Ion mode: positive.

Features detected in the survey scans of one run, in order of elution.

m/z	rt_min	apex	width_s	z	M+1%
790.336	9.08	2.0e0	5	-	-
100.513	9.09	1.3e1	5	-	-
160.970	9.09	4.1e0	4	-	-
213.891	9.09	3.0e0	5	-	-
474.265	9.10	2.5e1	7	-	-
369.179	9.10	7.6e0	7	-	-
111.524	9.11	1.3e1	8	-	-
112.523	9.11	9.6e0	5	-	-
288.285	9.11	4.1e0	6	-	-
125.968	9.12	5.1e0	5	-	-
127.971	9.12	5.1e0	4	-	-
102.008	9.12	5.1e0	5	-	-
110.958	9.12	2.1e0	4	-	-
111.982	9.12	2.1e1	8	-	-
154.999	9.13	2.4e1	3	-	-
113.017	9.15	1.3e1	4	-	-
467.244	9.15	8.1e0	4	-	-
126.959	9.15	7.1e0	4	-	-
153.993	9.15	6.1e0	6	-	-
475.264	9.15	6.1e0	5	-	-
337.277	9.15	4.1e0	6	-	-
101.075	9.17	7.1e0	4	-	-
282.231	9.17	2.0e0	3	-	-
172.000	9.17	1.2e1	12	-	-
149.957	9.17	8.1e0	3	-	-
158.007	9.18	1.7e1	4	-	-
102.013	9.18	7.1e0	4	-	-
102.035	9.18	5.9e0	3	-	-
256.896	9.18	3.0e0	5	-	-
369.159	9.18	3.0e0	5	-	-
433.255	9.19	2.4e1	6	-	-
100.510	9.21	2.0e1	10	-	-
105.075	9.21	1.6e1	8	-	-
111.987	9.22	1.9e1	6	-	-
466.220	9.22	8.1e0	4	-	-
110.525	9.22	4.1e0	6	-	-
149.026	9.23	6.1e0	6	-	-
389.184	9.23	7.6e0	4	-	-
113.014	9.25	1.3e1	11	-	-
176.977	9.25	4.1e0	3	-	-
159.968	9.26	1.3e1	12	-	-
121.069	9.27	1.2e1	4	-	-
208.951	9.27	4.1e0	8	-	-
475.270	9.28	7.1e0	3	-	-
115.969	9.29	2.4e1	9	-	-
114.973	9.29	1.3e1	7	-	-
100.015	9.30	7.0e0	4	-	-
208.951	9.30	4.1e0	8	-	-
154.998	9.31	1.5e1	7	-	-
131.967	9.31	6.2e0	4	-	-
110.975	9.32	3.0e0	2	-	-
141.002	9.33	1.3e1	6	-	-
102.034	9.33	4.1e0	4	-	-
103.965	9.33	3.0e0	3	-	-
112.955	9.34	8.2e0	3	-	-
101.015	9.34	4.1e0	3	-	-
112.518	9.35	8.3e0	6	-	-
275.898	9.35	3.0e0	2	-	-
109.519	9.36	3.0e0	4	-	-
303.891	9.37	6.5e0	4	-	-
273.189	9.37	3.0e0	5	-	-
127.974	9.38	7.1e0	2	-	-
199.989	9.38	5.1e0	6	-	-
149.024	9.38	3.0e0	6	-	-
241.897	9.39	1.3e1	4	-	-
142.962	9.39	5.1e0	3	-	-
131.974	9.39	4.1e0	3	-	-
165.991	9.40	7.5e0	3	-	-
101.071	9.40	6.1e0	7	-	-
140.998	9.41	1.1e1	5	-	-
204.967	9.41	3.0e0	3	-	-
111.521	9.42	1.7e1	7	-	-
113.020	9.43	9.1e0	7	-	-
115.968	9.44	1.9e1	6	-	-
171.997	9.44	1.1e1	5	-	-
126.960	9.44	5.1e0	3	-	-
185.987	9.44	3.0e0	4	-	-
111.988	9.45	2.3e1	7	-	-
114.977	9.45	6.5e0	4	-	-
140.962	9.45	6.1e0	9	-	-
111.524	9.45	1.9e1	5	-	-
139.967	9.45	5.6e0	4	-	-
127.968	9.46	4.1e0	5	-	-
139.995	9.48	2.0e1	6	-	-
131.967	9.48	5.1e0	5	-	-
114.023	9.49	2.0e0	3	-	-
100.512	9.50	2.1e1	13	-	-
158.006	9.50	1.7e1	6	-	-
100.082	9.51	2.0e0	3	-	-
111.523	9.53	1.4e1	4	-	-
171.991	9.53	1.1e1	8	-	-
139.990	9.54	1.6e1	5	-	-
182.192	9.54	4.1e0	3	-	-
110.531	9.55	3.0e0	4	-	-
223.982	9.55	3.0e0	4	-	-
112.961	9.56	1.4e1	9	-	-
182.192	9.56	4.1e0	3	-	-
151.991	9.56	2.0e0	3	-	-
112.517	9.57	1.1e1	3	-	-
113.019	9.57	8.1e0	6	-	-
100.017	9.57	8.1e0	6	-	-
337.262	9.58	4.1e0	7	-	-
102.091	9.59	6.2e0	4	-	-
445.817	9.60	2.0e0	5	-	-
154.983	9.61	1.1e1	4	-	-
140.994	9.62	1.2e1	6	-	-
100.509	9.63	2.4e1	14	-	-
113.014	9.64	1.0e1	4	-	-
141.963	9.65	3.9e1	4	-	-
171.996	9.65	1.5e1	4	-	-
114.977	9.65	1.0e1	8	-	-
241.885	9.66	1.8e1	5	-	-
128.953	9.67	3.7e1	6	-	-
115.967	9.67	2.1e1	4	-	-
169.980	9.67	1.9e1	9	-	-
140.961	9.67	6.1e0	3	-	-
329.018	9.67	3.0e0	4	-	-
100.010	9.67	5.1e0	6	-	-
128.032	9.67	2.0e0	6	-	-
102.089	9.71	2.3e0	6	-	-
182.983	9.72	1.7e1	5	-	-
100.963	9.72	3.0e0	4	-	-
147.962	9.72	5.1e0	2	-	-
111.984	9.73	2.4e1	7	-	-
110.519	9.74	4.1e0	5	-	-
101.504	9.76	3.0e0	3	-	-
102.032	9.77	6.2e0	4	-	-
158.007	9.78	1.6e1	6	-	-
145.933	9.78	1.2e1	6	-	-
159.966	9.78	1.3e1	4	-	-
100.512	9.79	1.9e1	4	-	-
112.961	9.79	1.8e1	10	-	-
110.021	9.80	3.0e1	29	-	-
115.969	9.80	2.0e1	6	-	-
102.015	9.81	5.6e0	5	-	-
146.973	9.81	4.1e0	4	-	-
284.925	9.81	2.0e0	6	-	-
139.993	9.82	2.3e1	11	-	-
184.993	9.82	1.7e1	5	-	-
156.973	9.82	1.6e1	6	-	-
102.092	9.82	5.1e0	3	-	-
125.964	9.82	5.1e0	6	-	-
182.982	9.83	1.5e1	5	-	-
112.519	9.83	1.3e1	11	-	-
154.993	9.83	1.8e1	6	-	-
137.989	9.83	5.1e0	5	-	-
197.003	9.83	2.0e0	4	-	-
140.954	9.85	6.1e0	5	-	-
100.509	9.86	2.2e1	5	-	-
153.990	9.86	8.1e0	4	-	-
115.963	9.87	1.6e1	4	-	-
111.518	9.87	1.2e1	6	-	-
101.008	9.87	4.1e0	5	-	-
111.984	9.89	2.2e1	2	-	-
144.985	9.90	6.1e0	4	-	-
102.034	9.90	5.1e0	3	-	-
100.014	9.93	7.1e0	17	-	-
126.962	9.93	7.1e0	4	-	-
127.978	9.93	3.0e0	2	-	-
115.969	9.94	1.9e1	5	-	-
109.519	9.94	2.0e0	5	-	-
158.004	9.94	1.7e1	12	-	-
117.960	9.94	8.0e0	5	-	-
155.976	9.96	5.1e0	3	-	-
100.512	9.98	2.5e1	5	-	-
139.989	9.98	2.3e1	4	-	-
112.521	9.98	6.1e0	5	-	-
176.981	9.99	6.1e0	5	-	-
112.274	9.99	3.0e0	4	-	-
130.009	9.99	1.0e1	5	-	-
143.041	9.99	5.1e0	3	-	-
163.991	9.99	4.1e0	2	-	-
446.256	10.00	1.0e1	4	-	-
184.990	10.01	2.0e1	2	-	-
138.990	10.01	3.2e0	5	-	-
115.966	10.02	1.9e1	6	-	-
102.137	10.02	6.1e0	4	-	-
102.507	10.02	3.0e0	8	-	-
167.993	10.02	3.0e0	3	-	-
236.957	10.04	4.7e0	5	-	-
110.524	10.05	8.1e0	6	-	-
199.176	10.05	4.1e0	3	-	-
143.965	10.06	1.5e1	11	-	-
101.073	10.06	8.9e0	10	-	-
114.972	10.06	7.8e0	8	-	-
251.176	10.08	3.0e0	5	-	-
100.510	10.09	2.4e1	11	-	-
172.000	10.09	1.1e1	8	-	-
139.025	10.09	5.1e0	5	-	-
115.968	10.10	2.3e1	8	-	-
112.522	10.10	1.1e1	8	-	-
126.975	10.10	4.1e0	4	-	-
260.874	10.10	4.1e0	6	-	-
337.247	10.10	1.2e1	3	-	-
199.999	10.10	6.1e0	3	-	-
155.009	10.10	5.1e0	5	-	-
110.017	10.11	2.6e1	6	-	-
111.118	10.11	5.5e0	5	-	-
102.124	10.11	5.1e0	3	-	-
258.895	10.12	1.2e1	5	-	-
111.986	10.13	1.8e1	10	-	-
191.181	10.13	3.0e0	4	-	-
796.256	10.13	2.0e0	4	-	-
117.963	10.14	1.3e1	7	-	-
114.977	10.14	9.1e0	4	-	-
284.907	10.14	4.1e0	4	-	-
111.989	10.15	1.4e1	4	-	-
110.021	10.16	2.8e1	4	-	-
158.008	10.16	1.8e1	7	-	-
115.964	10.16	1.3e1	4	-	-
143.050	10.16	3.0e0	2	-	-
270.901	10.16	3.0e0	5	-	-
236.178	10.16	2.0e0	5	-	-
659.364	10.17	3.8e1	5	-	-
731.293	10.17	2.4e1	11	-	-
497.309	10.18	3.7e1	5	-	-
143.962	10.18	1.7e1	5	-	-
208.940	10.18	3.0e0	5	-	-
694.417	10.19	3.1e1	8	-	-
730.283	10.20	3.3e1	6	-	-
699.353	10.20	2.6e1	4	-	-
368.149	10.20	1.4e1	5	-	-
446.258	10.20	8.1e0	6	-	-
498.317	10.21	1.5e1	4	-	-
176.978	10.21	5.1e0	3	-	-
243.205	10.21	4.1e0	5	-	-
677.381	10.21	1.1e1	5	-	-
141.001	10.21	9.0e0	4	-	-
461.290	10.21	5.1e0	7	-	-
137.960	10.22	4.1e0	6	-	-
381.273	10.23	8.5e0	4	-	-
102.084	10.23	4.1e0	3	-	-
146.983	10.23	3.0e0	4	-	-
149.953	10.24	8.1e0	6	-	-
285.137	10.24	3.0e0	3	-	-
135.117	10.24	3.0e0	3	-	-
139.030	10.24	3.0e0	3	-	-
115.968	10.25	2.3e1	21	-	-
158.007	10.25	1.2e1	7	-	-
165.993	10.25	1.0e1	5	-	-
100.010	10.25	6.1e0	6	-	-
113.515	10.25	2.0e0	4	-	-
568.274	10.26	7.1e0	4	-	-
125.989	10.26	4.1e0	5	-	-
285.137	10.26	3.0e0	3	-	-
111.984	10.27	1.9e1	9	-	-
144.980	10.27	8.1e0	9	-	-
178.994	10.27	3.0e0	4	-	-
699.378	10.27	2.4e1	5	-	-
143.957	10.27	1.9e1	5	-	-
261.236	10.27	1.5e1	3	-	-
112.960	10.28	1.2e1	3	-	-
112.516	10.29	1.2e1	6	-	-
114.977	10.29	8.1e0	3	-	-
124.965	10.29	5.1e0	4	-	-
125.989	10.29	4.1e0	5	-	-
153.983	10.31	9.1e0	9	-	-
213.892	10.32	3.0e0	4	-	-
139.993	10.32	2.9e1	9	-	-
101.072	10.32	9.1e0	4	-	-
141.002	10.33	1.6e1	4	-	-
142.963	10.33	6.1e0	4	-	-
117.961	10.34	5.3e0	4	-	-
492.272	10.35	1.7e1	5	-	-
112.520	10.35	1.1e1	5	-	-
113.016	10.37	1.1e1	8	-	-
159.969	10.37	9.1e0	3	-	-
147.971	10.37	6.1e0	4	-	-
110.019	10.38	3.0e1	23	-	-
236.942	10.38	5.1e0	5	-	-
659.372	10.39	3.0e1	7	-	-
169.984	10.40	9.2e0	5	-	-
813.202	10.40	2.0e0	4	-	-
660.362	10.41	1.4e1	3	-	-
515.317	10.41	7.1e0	4	-	-
117.934	10.41	7.1e0	5	-	-
102.510	10.41	4.1e0	6	-	-
112.762	10.41	2.0e0	3	-	-
186.966	10.42	3.9e1	5	-	-
832.201	10.42	3.0e0	4	-	-
111.520	10.43	2.8e1	12	-	-
139.989	10.43	2.2e1	8	-	-
477.281	10.43	1.5e1	5	-	-
571.244	10.43	1.1e1	4	-	-
130.014	10.43	9.1e0	4	-	-
368.149	10.44	1.8e1	5	-	-
117.962	10.44	1.1e1	4	-	-
125.969	10.44	5.1e0	4	-	-
648.210	10.44	4.1e0	4	-	-
113.517	10.44	3.0e0	4	-	-
367.660	10.45	1.6e1	5	-	-
381.267	10.45	5.0e0	5	-	-
700.366	10.46	2.6e1	5	-	-
262.240	10.46	7.1e0	6	-	-
135.117	10.46	6.1e0	7	-	-
366.151	10.47	2.1e1	6	-	-
309.207	10.47	5.2e0	5	-	-
515.326	10.48	1.3e1	5	-	-
182.199	10.48	3.0e0	4	-	-
114.976	10.49	8.1e0	3	-	-
243.890	10.49	7.1e0	4	-	-
733.292	10.49	9.1e0	4	-	-
285.125	10.49	6.1e0	7	-	-
213.900	10.49	4.1e0	6	-	-
497.316	10.50	2.7e1	13	-	-
367.649	10.50	1.2e1	5	-	-
124.955	10.50	4.1e0	4	-	-
261.227	10.51	2.3e1	5	-	-
571.244	10.51	9.1e0	3	-	-
117.933	10.51	5.1e0	5	-	-
138.991	10.51	4.1e0	3	-	-
677.399	10.52	1.0e1	6	-	-
696.421	10.52	6.7e0	4	-	-
392.329	10.52	2.0e0	4	-	-
367.154	10.53	3.5e1	12	-	-
368.155	10.53	2.0e1	7	-	-
1152.634	10.53	2.0e0	4	-	-
146.985	10.54	4.1e0	3	-	-
371.318	10.54	4.1e0	3	-	-
101.512	10.54	5.1e0	4	-	-
186.960	10.55	3.9e1	3	-	-
659.390	10.55	1.2e1	4	-	-
112.521	10.56	1.2e1	16	-	-
117.969	10.56	7.1e0	5	-	-
229.148	10.56	4.1e0	6	-	-
154.991	10.57	1.7e1	7	-	-
113.019	10.57	1.4e1	7	-	-
617.266	10.57	8.1e0	8	-	-
275.208	10.57	6.9e0	9	-	-
540.324	10.57	6.1e0	4	-	-
130.018	10.57	5.1e0	5	-	-
458.280	10.57	5.1e0	4	-	-
172.002	10.58	1.1e1	3	-	-
287.634	10.58	4.1e0	4	-	-
469.153	10.58	3.0e0	4	-	-
141.963	10.59	3.9e1	5	-	-
452.255	10.59	1.8e1	5	-	-
130.972	10.60	3.5e1	8	-	-
100.510	10.60	2.9e1	29	-	-
101.068	10.61	8.4e0	2	-	-
695.429	10.62	1.0e1	4	-	-
100.014	10.62	9.9e0	5	-	-
479.317	10.63	3.0e0	5	-	-
201.004	10.63	2.0e0	5	-	-
694.407	10.64	3.4e1	7	-	-
730.302	10.65	3.4e1	4	-	-
143.965	10.65	1.6e1	4	-	-
112.955	10.65	9.1e0	5	-	-
163.994	10.65	5.1e0	4	-	-
143.042	10.65	4.2e0	7	-	-
699.353	10.65	2.7e1	4	-	-
412.223	10.66	1.2e1	4	-	-
113.016	10.67	1.4e1	4	-	-
169.978	10.67	1.0e1	5	-	-
184.984	10.68	1.6e1	5	-	-
224.002	10.68	3.0e0	4	-	-
158.006	10.70	1.3e1	5	-	-
100.974	10.70	2.0e0	7	-	-
188.975	10.70	2.0e0	3	-	-
306.899	10.71	3.0e0	4	-	-
117.961	10.71	1.3e1	5	-	-
112.962	10.71	1.2e1	5	-	-
102.128	10.71	3.0e0	8	-	-
111.983	10.72	2.0e1	3	-	-
494.324	10.72	3.0e0	4	-	-
251.168	10.72	3.0e0	3	-	-
171.992	10.73	1.1e1	6	-	-
159.963	10.73	9.7e0	4	-	-
140.959	10.74	7.2e0	4	-	-
140.998	10.75	1.3e1	4	-	-
182.196	10.76	4.1e0	3	-	-
102.098	10.76	3.0e0	3	-	-
694.404	10.76	3.1e1	5	-	-
100.077	10.76	2.1e0	4	-	-
115.967	10.77	1.9e1	14	-	-
113.018	10.77	1.6e1	4	-	-
700.363	10.77	1.1e1	6	-	-
101.076	10.77	7.1e0	6	-	-
184.990	10.78	2.4e1	7	-	-
143.961	10.78	1.6e1	3	-	-
367.657	10.78	5.2e0	3	-	-
335.269	10.79	1.7e1	4	-	-
412.207	10.80	4.1e0	3	-	-
131.532	10.80	2.0e0	2	-	-
140.992	10.81	1.5e1	6	-	-
351.153	10.82	8.1e0	10	-	-
265.862	10.82	2.0e0	3	-	-
144.990	10.82	6.1e0	9	-	-
126.966	10.82	5.1e0	5	-	-
159.970	10.83	1.5e1	6	-	-
145.929	10.83	7.1e0	7	-	-
149.028	10.83	7.1e0	3	-	-
140.999	10.84	1.5e1	13	-	-
117.965	10.84	1.0e1	7	-	-
142.995	10.84	7.8e0	5	-	-
283.923	10.84	2.0e0	5	-	-
100.012	10.85	9.1e0	11	-	-
494.326	10.85	8.1e0	3	-	-
130.009	10.85	5.1e0	7	-	-
101.504	10.86	5.1e0	4	-	-
